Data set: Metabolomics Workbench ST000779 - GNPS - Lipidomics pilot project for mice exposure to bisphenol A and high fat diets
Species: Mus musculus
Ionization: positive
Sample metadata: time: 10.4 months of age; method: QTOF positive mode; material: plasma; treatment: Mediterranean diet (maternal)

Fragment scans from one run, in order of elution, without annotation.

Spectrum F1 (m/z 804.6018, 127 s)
263.128 : 3; 397.203 : 3; 531.276 : 21; 591.359 : 11; 630.380 : 84; 804.606 : 100

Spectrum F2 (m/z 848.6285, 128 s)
531.272 : 5; 591.358 : 12; 630.381 : 23; 635.387 : 4; 804.606 : 100; 848.630 : 45

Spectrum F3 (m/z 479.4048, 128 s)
59.063 : 80; 195.034 : 40; 239.148 : 56; 421.232 : 16; 421.276 : 28; 421.358 : 4; 479.402 : 100

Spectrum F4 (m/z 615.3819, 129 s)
195.035 : 25; 531.273 : 7; 553.256 : 100; 556.169 : 7; 615.375 : 8

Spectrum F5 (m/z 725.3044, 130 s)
195.035 : 100; 553.254 : 8; 615.182 : 13; 725.305 : 58

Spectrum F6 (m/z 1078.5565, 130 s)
195.035 : 79; 397.197 : 6; 531.275 : 96; 546.357 : 5; 547.357 : 7; 548.300 : 38; 548.347 : 5; 553.254 : 4; 615.187 : 6; 725.304 : 100

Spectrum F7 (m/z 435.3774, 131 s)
59.064 : 34; 177.112 : 6; 195.123 : 90; 250.996 : 4; 269.004 : 4; 295.192 : 6; 311.018 : 6; 313.204 : 13; 353.249 : 6; 377.205 : 4; 377.327 : 100; 394.357 : 65; 435.380 : 45

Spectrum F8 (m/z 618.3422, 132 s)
263.128 : 6; 397.202 : 9; 411.181 : 6; 499.153 : 4; 500.160 : 5; 531.275 : 100; 558.167 : 8; 558.449 : 5; 559.169 : 43; 576.332 : 33; 576.393 : 5; 576.464 : 5; 616.228 : 4; 618.344 : 42

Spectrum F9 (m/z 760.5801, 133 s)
531.277 : 7; 547.331 : 12; 559.168 : 13; 618.184 : 90; 618.344 : 7; 760.579 : 100

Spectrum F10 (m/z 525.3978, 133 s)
184.073 : 100; 185.076 : 19; 507.365 : 7

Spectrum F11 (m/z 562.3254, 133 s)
146.982 : 3; 341.305 : 24; 487.280 : 48; 503.256 : 6; 525.379 : 6; 546.353 : 100; 562.326 : 31

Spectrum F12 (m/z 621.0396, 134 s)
395.075 : 4; 427.012 : 5; 445.023 : 7; 487.281 : 8; 546.356 : 16; 562.331 : 9; 589.329 : 100; 603.029 : 6; 621.041 : 12

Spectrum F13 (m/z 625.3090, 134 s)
342.917 : 5; 360.931 : 3; 427.014 : 5; 445.022 : 17; 487.282 : 6; 546.355 : 18; 562.328 : 8; 589.325 : 100; 603.034 : 13; 621.043 : 20; 625.318 : 26

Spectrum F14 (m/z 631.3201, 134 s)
395.074 : 3; 427.011 : 5; 445.024 : 20; 487.275 : 9; 487.298 : 4; 532.275 : 6; 546.357 : 37; 562.327 : 9; 573.409 : 4; 589.330 : 100; 603.037 : 12; 621.042 : 18; 621.088 : 3; 621.175 : 4; 625.316 : 44

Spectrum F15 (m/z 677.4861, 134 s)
546.353 : 7; 589.329 : 10; 616.177 : 8; 617.181 : 100; 625.315 : 6; 631.340 : 4; 631.381 : 5; 677.482 : 33

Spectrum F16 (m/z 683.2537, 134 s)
324.907 : 4; 342.918 : 5; 427.012 : 47; 445.023 : 55; 546.353 : 4; 558.168 : 6; 589.328 : 4; 616.179 : 9; 617.182 : 100; 631.387 : 3; 677.483 : 35; 683.254 : 82

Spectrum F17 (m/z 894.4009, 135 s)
445.022 : 2; 503.307 : 5; 521.140 : 4; 594.167 : 6; 617.182 : 2; 638.160 : 29; 656.170 : 55; 683.256 : 3; 716.553 : 37; 894.402 : 100

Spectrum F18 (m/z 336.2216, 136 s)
149.025 : 5; 151.095 : 6; 195.032 : 3; 205.088 : 4; 217.017 : 50; 250.988 : 3; 269.003 : 13; 295.196 : 67; 311.019 : 7; 313.205 : 100; 313.230 : 4; 331.221 : 17

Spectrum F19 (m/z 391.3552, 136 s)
59.063 : 8; 149.022 : 16; 151.097 : 4; 195.037 : 9; 196.037 : 4; 197.041 : 6; 295.196 : 5; 301.212 : 4; 313.204 : 13; 323.173 : 4; 327.144 : 3; 333.298 : 14; 350.328 : 8; 383.199 : 100; 383.330 : 9; 391.355 : 5

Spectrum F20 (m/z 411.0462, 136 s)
217.018 : 100; 383.200 : 11; 411.048 : 13

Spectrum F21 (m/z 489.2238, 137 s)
217.018 : 30; 232.983 : 8; 250.993 : 9; 369.297 : 4; 411.045 : 10; 428.374 : 100; 489.224 : 43

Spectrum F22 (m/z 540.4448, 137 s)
148.889 : 5; 195.042 : 3; 217.017 : 29; 232.989 : 7; 250.993 : 14; 269.004 : 27; 287.015 : 5; 327.204 : 14; 369.297 : 5; 383.195 : 8; 411.043 : 6; 428.334 : 4; 428.374 : 100; 489.225 : 80; 489.348 : 4; 489.363 : 4; 523.423 : 4; 540.444 : 29

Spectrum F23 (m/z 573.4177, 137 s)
195.036 : 8; 217.015 : 13; 269.003 : 21; 287.014 : 5; 316.999 : 4; 327.207 : 22; 369.298 : 7; 427.026 : 3; 428.373 : 100; 453.181 : 9; 489.221 : 65; 507.238 : 3; 513.205 : 4; 540.356 : 4; 540.445 : 30; 540.469 : 12; 555.457 : 8; 573.420 : 37

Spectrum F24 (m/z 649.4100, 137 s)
195.034 : 12; 217.016 : 13; 267.272 : 8; 269.003 : 23; 287.015 : 8; 319.193 : 8; 327.204 : 36; 393.235 : 14; 411.045 : 11; 428.374 : 79; 453.193 : 17; 489.222 : 67; 514.298 : 13; 540.445 : 43; 573.224 : 14; 573.376 : 19; 573.419 : 100; 608.387 : 13

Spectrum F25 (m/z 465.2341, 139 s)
88.023 : 3; 195.036 : 3; 220.124 : 3; 223.149 : 2; 235.147 : 8; 316.116 : 11; 331.146 : 4; 345.208 : 2; 420.177 : 47; 420.212 : 3; 465.236 : 100

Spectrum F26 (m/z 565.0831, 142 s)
184.074 : 13; 195.035 : 29; 268.951 : 3; 310.997 : 6; 329.007 : 14; 353.048 : 4; 371.055 : 100; 527.380 : 17; 532.379 : 4; 550.388 : 78; 565.084 : 6

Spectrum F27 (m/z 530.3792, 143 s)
166.063 : 6; 184.074 : 100; 258.113 : 3; 341.307 : 15; 447.288 : 4; 471.307 : 7; 506.362 : 19; 524.371 : 15; 530.378 : 25

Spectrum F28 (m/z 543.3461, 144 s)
104.108 : 27; 162.947 : 6; 184.074 : 34; 240.100 : 6; 341.305 : 30; 427.281 : 6; 447.218 : 6; 447.287 : 10; 459.220 : 9; 471.307 : 53; 477.228 : 8; 503.246 : 7; 506.294 : 11; 506.359 : 83; 513.805 : 4; 524.373 : 23; 530.380 : 100; 543.344 : 67

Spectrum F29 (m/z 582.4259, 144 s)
184.073 : 12; 506.362 : 8; 524.371 : 100; 562.329 : 6; 582.424 : 12

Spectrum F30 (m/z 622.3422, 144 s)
184.074 : 19; 506.294 : 4; 506.361 : 13; 524.371 : 100; 562.319 : 6; 622.340 : 72

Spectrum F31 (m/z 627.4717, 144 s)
104.108 : 16; 447.218 : 1; 477.230 : 2; 503.237 : 1; 506.290 : 3; 506.364 : 2; 524.371 : 19; 562.323 : 4; 622.340 : 37; 625.483 : 1; 627.472 : 100

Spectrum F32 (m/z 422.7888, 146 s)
112.993 : 12; 136.933 : 11; 162.947 : 10; 184.073 : 36; 192.957 : 17; 224.117 : 13; 239.237 : 13; 240.097 : 25; 296.056 : 9; 313.271 : 16; 321.209 : 100; 322.216 : 66; 323.229 : 14; 339.220 : 48; 339.238 : 10; 340.223 : 41; 341.235 : 21; 387.312 : 23

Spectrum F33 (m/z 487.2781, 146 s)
310.310 : 10; 341.305 : 100; 421.271 : 9; 427.011 : 5; 445.017 : 5; 464.313 : 30; 482.325 : 100; 487.280 : 33

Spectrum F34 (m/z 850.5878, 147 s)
465.236 : 11; 487.278 : 12; 501.377 : 26; 545.345 : 5; 545.404 : 100; 546.354 : 52; 568.337 : 6; 614.175 : 3; 850.586 : 98

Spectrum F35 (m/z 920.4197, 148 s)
465.235 : 3; 487.277 : 2; 501.381 : 3; 521.142 : 3; 545.403 : 8; 546.352 : 12; 594.171 : 5; 638.160 : 22; 656.170 : 49; 850.589 : 23; 920.417 : 100

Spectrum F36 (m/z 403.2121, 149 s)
321.211 : 100; 323.241 : 3; 327.226 : 4; 339.220 : 95; 353.236 : 5; 362.232 : 4; 387.238 : 3; 387.307 : 6; 403.214 : 32

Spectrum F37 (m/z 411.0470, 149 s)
217.018 : 100; 321.212 : 13; 339.221 : 17; 403.213 : 7; 411.047 : 13

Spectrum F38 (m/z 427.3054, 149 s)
217.018 : 100; 321.213 : 8; 339.222 : 10; 403.213 : 5; 411.048 : 16; 427.304 : 15

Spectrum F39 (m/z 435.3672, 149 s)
89.060 : 3; 217.017 : 100; 239.151 : 8; 321.210 : 11; 339.217 : 11; 403.217 : 9; 411.047 : 16; 427.267 : 4; 427.304 : 45

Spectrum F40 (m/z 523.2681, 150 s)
148.888 : 3; 217.015 : 4; 232.983 : 4; 250.993 : 10; 269.004 : 13; 339.223 : 4; 403.212 : 3; 411.043 : 3; 427.305 : 5; 457.351 : 100; 515.240 : 92

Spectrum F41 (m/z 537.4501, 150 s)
59.063 : 9; 184.075 : 4; 250.994 : 4; 269.006 : 19; 287.015 : 4; 457.351 : 100; 481.245 : 3; 515.240 : 94; 523.265 : 6; 523.361 : 20; 537.453 : 42

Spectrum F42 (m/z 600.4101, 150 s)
184.073 : 22; 195.034 : 6; 269.002 : 10; 411.058 : 5; 427.300 : 7; 433.142 : 4; 457.353 : 96; 479.188 : 4; 515.241 : 58; 523.272 : 6; 523.325 : 3; 523.364 : 22; 537.220 : 83; 537.327 : 11; 537.448 : 100; 600.402 : 97

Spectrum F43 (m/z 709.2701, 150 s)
184.074 : 2; 269.004 : 2; 324.907 : 3; 342.920 : 6; 360.928 : 3; 427.012 : 45; 445.022 : 64; 457.352 : 7; 515.242 : 7; 523.361 : 2; 537.218 : 7; 537.447 : 9; 600.293 : 5; 600.404 : 20; 600.465 : 3; 649.314 : 2; 709.267 : 100

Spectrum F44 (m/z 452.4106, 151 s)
89.061 : 9; 133.086 : 10; 177.112 : 6; 195.123 : 3; 239.150 : 100; 435.370 : 39

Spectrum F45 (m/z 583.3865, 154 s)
195.036 : 35; 219.174 : 100; 371.055 : 29; 389.065 : 14; 525.374 : 6; 553.256 : 90; 553.398 : 8; 565.083 : 5; 583.386 : 58

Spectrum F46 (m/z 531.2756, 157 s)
119.086 : 23; 133.065 : 7; 195.123 : 13; 235.148 : 3; 243.103 : 2; 261.112 : 1; 263.128 : 5; 279.125 : 1; 307.118 : 4; 391.342 : 16; 397.202 : 8; 408.368 : 8; 411.181 : 6; 529.600 : 1; 531.275 : 100

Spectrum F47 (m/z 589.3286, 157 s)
59.064 : 21; 201.044 : 3; 219.054 : 3; 263.127 : 4; 307.118 : 3; 391.341 : 4; 395.073 : 11; 397.201 : 7; 411.180 : 6; 531.274 : 100; 589.326 : 87

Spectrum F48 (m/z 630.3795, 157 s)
100.113 : 3; 219.054 : 3; 263.128 : 4; 307.117 : 3; 395.074 : 12; 397.199 : 7; 411.184 : 4; 531.275 : 81; 589.326 : 100; 589.429 : 4; 630.380 : 55

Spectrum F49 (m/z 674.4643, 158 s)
267.123 : 12; 323.185 : 16; 415.176 : 8; 433.186 : 11; 471.238 : 10; 489.249 : 14; 527.300 : 18; 545.310 : 32; 583.363 : 4; 601.373 : 15; 614.181 : 17; 616.177 : 30; 657.437 : 8; 659.288 : 100; 674.461 : 49

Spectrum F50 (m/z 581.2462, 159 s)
175.045 : 3; 311.019 : 2; 313.275 : 1; 337.023 : 7; 353.267 : 30; 393.087 : 7; 413.281 : 5; 413.326 : 41; 469.120 : 5; 525.179 : 26; 581.242 : 100

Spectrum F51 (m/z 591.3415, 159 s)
337.024 : 11; 353.268 : 15; 393.086 : 6; 413.325 : 19; 469.121 : 7; 525.180 : 24; 533.302 : 7; 581.241 : 100; 591.335 : 8

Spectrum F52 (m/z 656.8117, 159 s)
295.071 : 3; 337.026 : 8; 353.265 : 8; 393.083 : 5; 413.271 : 3; 413.323 : 16; 525.181 : 25; 526.183 : 4; 527.181 : 4; 533.297 : 9; 533.335 : 5; 581.243 : 100; 582.255 : 5; 583.248 : 26; 591.326 : 7; 637.304 : 33; 639.311 : 83; 654.330 : 7

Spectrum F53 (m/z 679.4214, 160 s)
313.275 : 7; 314.277 : 8; 331.285 : 14; 332.288 : 12; 348.312 : 8; 349.315 : 7; 581.244 : 15; 582.252 : 4; 583.253 : 9; 617.180 : 10; 619.186 : 4; 637.306 : 10; 638.308 : 8; 639.316 : 17; 659.291 : 16; 675.262 : 100; 675.466 : 6; 679.419 : 73

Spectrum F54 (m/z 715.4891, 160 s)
313.274 : 10; 314.278 : 10; 331.284 : 12; 332.288 : 11; 348.309 : 4; 349.313 : 7; 581.240 : 13; 582.245 : 6; 583.255 : 4; 615.183 : 4; 619.182 : 4; 637.306 : 7; 638.314 : 9; 639.316 : 16; 659.287 : 4; 675.261 : 50; 679.417 : 100; 715.489 : 11

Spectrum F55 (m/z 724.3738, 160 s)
88.077 : 7; 313.274 : 11; 331.286 : 9; 332.287 : 8; 349.316 : 8; 581.248 : 12; 583.245 : 8; 617.184 : 11; 619.183 : 8; 637.309 : 10; 638.322 : 7; 639.308 : 14; 659.287 : 11; 673.146 : 12; 675.264 : 54; 679.422 : 100; 715.495 : 21; 724.376 : 63

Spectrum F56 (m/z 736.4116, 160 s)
100.113 : 10; 313.278 : 1; 314.279 : 2; 331.288 : 1; 581.252 : 2; 582.246 : 1; 626.471 : 2; 637.308 : 2; 638.314 : 2; 639.316 : 2; 664.164 : 1; 673.136 : 2; 675.263 : 10; 679.419 : 17; 700.513 : 4; 715.497 : 3; 724.374 : 17; 736.412 : 100

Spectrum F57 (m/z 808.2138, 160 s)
614.182 : 21; 626.474 : 3; 675.259 : 6; 679.422 : 9; 724.374 : 12; 736.278 : 6; 736.412 : 100; 736.489 : 9; 808.209 : 31

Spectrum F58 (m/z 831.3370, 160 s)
195.036 : 100; 614.180 : 26; 675.262 : 4; 679.421 : 4; 724.373 : 6; 736.411 : 50; 736.490 : 5; 808.208 : 19; 831.335 : 88

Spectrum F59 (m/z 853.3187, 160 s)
195.036 : 31; 217.018 : 30; 614.180 : 7; 617.186 : 3; 659.288 : 43; 679.416 : 2; 724.373 : 2; 736.413 : 14; 808.209 : 7; 831.335 : 56; 853.318 : 100

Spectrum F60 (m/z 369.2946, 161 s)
151.097 : 25; 239.237 : 15; 257.251 : 7; 313.203 : 5; 313.274 : 100; 331.287 : 18; 347.316 : 15; 364.343 : 9; 369.297 : 99

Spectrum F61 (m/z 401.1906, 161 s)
151.100 : 5; 239.236 : 7; 257.247 : 4; 289.066 : 5; 313.275 : 55; 331.284 : 12; 347.318 : 12; 364.340 : 5; 364.360 : 3; 369.240 : 13; 369.297 : 100; 369.347 : 4; 401.193 : 38

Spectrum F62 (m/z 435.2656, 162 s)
295.196 : 35; 313.205 : 100; 331.215 : 14; 353.267 : 12; 369.233 : 12; 369.297 : 4; 375.250 : 4; 401.195 : 3; 429.253 : 84; 435.264 : 9

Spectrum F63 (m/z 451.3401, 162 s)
59.064 : 5; 213.003 : 3; 295.195 : 14; 313.206 : 78; 327.222 : 4; 331.216 : 10; 353.267 : 16; 355.248 : 2; 361.220 : 3; 369.228 : 10; 375.254 : 5; 377.198 : 10; 401.197 : 4; 429.252 : 64; 435.261 : 11; 435.375 : 4; 451.340 : 100

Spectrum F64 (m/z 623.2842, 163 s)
184.073 : 13; 232.984 : 5; 250.993 : 5; 269.005 : 4; 325.030 : 5; 451.341 : 6; 489.223 : 28; 520.379 : 8; 538.388 : 100; 563.261 : 47; 623.282 : 24

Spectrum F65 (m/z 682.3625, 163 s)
232.985 : 4; 250.993 : 8; 269.004 : 20; 287.015 : 3; 311.015 : 4; 325.033 : 14; 489.223 : 69; 507.236 : 5; 520.372 : 4; 538.385 : 75; 563.263 : 100; 581.241 : 4; 622.181 : 8; 623.283 : 41; 623.347 : 5; 637.312 : 5; 640.200 : 3; 682.363 : 17

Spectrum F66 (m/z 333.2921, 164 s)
57.075 : 10; 67.058 : 6; 71.086 : 15; 139.119 : 8; 170.077 : 8; 173.130 : 7; 195.034 : 7; 217.018 : 6; 239.141 : 20; 239.237 : 21; 240.240 : 7; 241.245 : 21; 257.249 : 100; 274.977 : 10; 292.984 : 13; 293.003 : 14; 315.280 : 89; 333.292 : 20

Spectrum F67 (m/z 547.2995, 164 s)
217.018 : 67; 257.246 : 3; 315.281 : 6; 319.280 : 4; 337.291 : 100; 353.264 : 6; 355.274 : 45; 491.257 : 3; 547.297 : 15

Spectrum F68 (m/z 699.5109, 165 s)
295.195 : 8; 313.207 : 6; 353.267 : 100; 387.244 : 11; 553.258 : 82; 607.463 : 10; 625.476 : 11; 639.165 : 10; 639.320 : 3; 657.177 : 12; 683.544 : 12; 699.506 : 38

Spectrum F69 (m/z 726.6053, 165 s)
195.036 : 14; 295.196 : 8; 313.205 : 26; 331.219 : 5; 353.267 : 92; 369.236 : 9; 387.241 : 21; 419.181 : 6; 553.257 : 100; 595.173 : 5; 607.467 : 25; 625.476 : 29; 639.158 : 6; 657.173 : 49; 683.544 : 19; 699.184 : 20; 699.512 : 75; 726.605 : 23

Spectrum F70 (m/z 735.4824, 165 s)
195.035 : 5; 295.195 : 11; 313.207 : 16; 353.266 : 11; 369.232 : 12; 387.243 : 14; 405.209 : 8; 461.280 : 4; 553.257 : 17; 607.459 : 17; 617.184 : 23; 625.475 : 24; 657.173 : 10; 675.231 : 7; 699.181 : 4; 699.509 : 48; 726.599 : 11; 735.487 : 100

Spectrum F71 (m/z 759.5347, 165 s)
295.195 : 14; 313.205 : 18; 369.232 : 13; 387.243 : 10; 429.253 : 97; 607.461 : 11; 617.184 : 8; 625.471 : 15; 699.510 : 48; 735.487 : 28; 759.532 : 100

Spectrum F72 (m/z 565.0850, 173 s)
195.036 : 24; 310.997 : 5; 329.008 : 14; 371.055 : 100; 538.388 : 10; 565.084 : 7

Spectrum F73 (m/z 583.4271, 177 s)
59.063 : 5; 184.074 : 3; 195.036 : 100; 329.010 : 5; 371.055 : 71; 379.221 : 3; 379.283 : 36; 389.065 : 35; 539.258 : 11; 539.394 : 33; 565.082 : 10; 583.430 : 35

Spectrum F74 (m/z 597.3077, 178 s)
59.063 : 5; 195.036 : 78; 227.919 : 4; 329.009 : 5; 371.056 : 100; 379.285 : 15; 389.066 : 44; 539.258 : 10; 539.388 : 16; 565.084 : 11; 583.252 : 5; 583.284 : 3; 583.432 : 58; 597.309 : 26
